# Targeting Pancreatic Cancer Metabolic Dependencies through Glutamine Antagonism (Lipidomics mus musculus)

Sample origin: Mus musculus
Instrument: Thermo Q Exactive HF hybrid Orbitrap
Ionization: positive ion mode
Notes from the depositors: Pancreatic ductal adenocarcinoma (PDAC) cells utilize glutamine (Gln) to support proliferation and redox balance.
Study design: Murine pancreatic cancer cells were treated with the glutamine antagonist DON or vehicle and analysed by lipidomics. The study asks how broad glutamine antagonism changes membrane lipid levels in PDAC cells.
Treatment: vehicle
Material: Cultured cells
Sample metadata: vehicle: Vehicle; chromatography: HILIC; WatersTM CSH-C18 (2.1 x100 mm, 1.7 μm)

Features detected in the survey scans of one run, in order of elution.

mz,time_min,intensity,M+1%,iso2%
371.163,18.97,5.1e4,-,-
357.147,18.97,3.9e4,-,-
1074.913,18.97,3.2e4,84,-
399.290,18.97,2.1e4,-,-
1033.869,18.97,2.1e4,-,-
420.858,18.97,2.0e4,-,-
946.881,18.97,2.0e4,-,-
456.140,18.97,1.6e4,-,-
894.849,18.97,1.4e4,-,-
418.145,18.97,1.4e4,-,-
916.870,19.00,1.6e5,69,-
895.810,19.00,6.4e4,70,-
957.897,19.00,6.3e4,64,22
942.886,19.00,3.2e4,-,-
921.826,19.00,2.4e4,-,-
920.865,19.00,1.6e4,-,-
617.587,19.00,1.5e4,-,-
931.881,19.02,1.4e5,63,20
597.937,19.02,1.4e5,18,-
591.572,19.02,4.1e4,-,-
866.846,19.02,3.3e4,-,-
701.622,19.02,1.3e4,-,-
555.890,19.04,2.3e5,18,-
537.916,19.04,6.5e4,-,-
578.906,19.04,6.3e4,17,-
593.943,19.04,5.8e4,-,-
554.907,19.04,3.3e4,-,-
519.893,19.04,1.8e4,-,-
535.884,19.06,9.6e4,-,-
476.871,19.06,5.2e4,-,-
478.902,19.06,4.3e4,-,-
407.009,19.06,3.9e4,-,-
595.931,19.06,2.3e4,-,-
482.862,19.06,2.0e4,-,-
419.852,19.06,1.9e4,-,-
378.978,19.06,1.6e4,-,-
492.882,19.06,1.6e4,-,-
535.921,19.06,1.4e4,-,-
1203.337,19.09,6.0e4,-,-
864.839,19.11,1.5e5,60,-
905.866,19.11,6.9e4,61,19
696.666,19.11,5.6e4,52,15
1202.337,19.11,2.0e4,-,-
359.316,19.11,1.8e4,-,-
737.693,19.11,1.8e4,53,-
592.575,19.11,1.4e4,-,-
369.352,19.13,9.7e4,30,-
504.120,19.13,2.2e4,33,-
1206.835,19.13,1.4e4,-,-
1203.837,19.15,7.1e4,110,-
974.949,19.15,5.8e4,70,26
960.933,19.15,5.7e4,71,24
355.264,19.15,4.2e4,18,-
948.933,19.15,3.9e4,66,24
934.917,19.15,3.7e4,79,28
412.093,19.15,1.8e4,-,-
986.949,19.15,1.5e4,86,-
1000.965,19.15,1.4e4,90,-
1202.837,19.18,4.0e4,-,-
397.311,19.18,1.9e4,-,-
1206.336,19.20,2.4e4,34,-
919.890,19.20,1.9e4,40,-
896.814,19.20,1.7e4,-,-
869.796,19.20,1.5e4,-,-
383.205,19.22,1.4e4,-,-
358.260,19.24,3.9e4,-,-
356.244,19.24,3.8e4,-,-
359.255,19.24,3.7e4,-,-
361.271,19.24,3.4e4,-,-
360.276,19.24,3.1e4,-,-
373.271,19.24,3.0e4,-,-
357.239,19.24,2.9e4,-,-
357.276,19.24,2.8e4,-,-
371.255,19.24,2.7e4,-,-
355.260,19.24,2.7e4,-,-
362.255,19.24,2.6e4,-,-
375.286,19.24,2.5e4,-,-
376.271,19.24,2.5e4,-,-
387.287,19.24,2.4e4,-,-
372.276,19.24,2.4e4,-,-
364.270,19.24,2.3e4,-,-
356.255,19.24,2.3e4,-,-
374.255,19.24,2.3e4,-,-
360.239,19.24,2.2e4,-,-
385.271,19.24,2.1e4,-,-
378.286,19.24,2.1e4,-,-
388.271,19.24,2.0e4,-,-
352.271,19.24,2.0e4,-,-
390.286,19.24,2.0e4,-,-
353.245,19.24,1.9e4,-,-
383.255,19.24,1.9e4,-,-
402.286,19.24,1.9e4,-,-
448.292,19.24,1.8e4,-,-
369.276,19.24,1.8e4,-,-
374.291,19.24,1.8e4,-,-
370.260,19.24,1.8e4,-,-
372.239,19.24,1.7e4,-,-
397.271,19.24,1.7e4,-,-
415.282,19.24,1.7e4,-,-
386.255,19.24,1.7e4,-,-
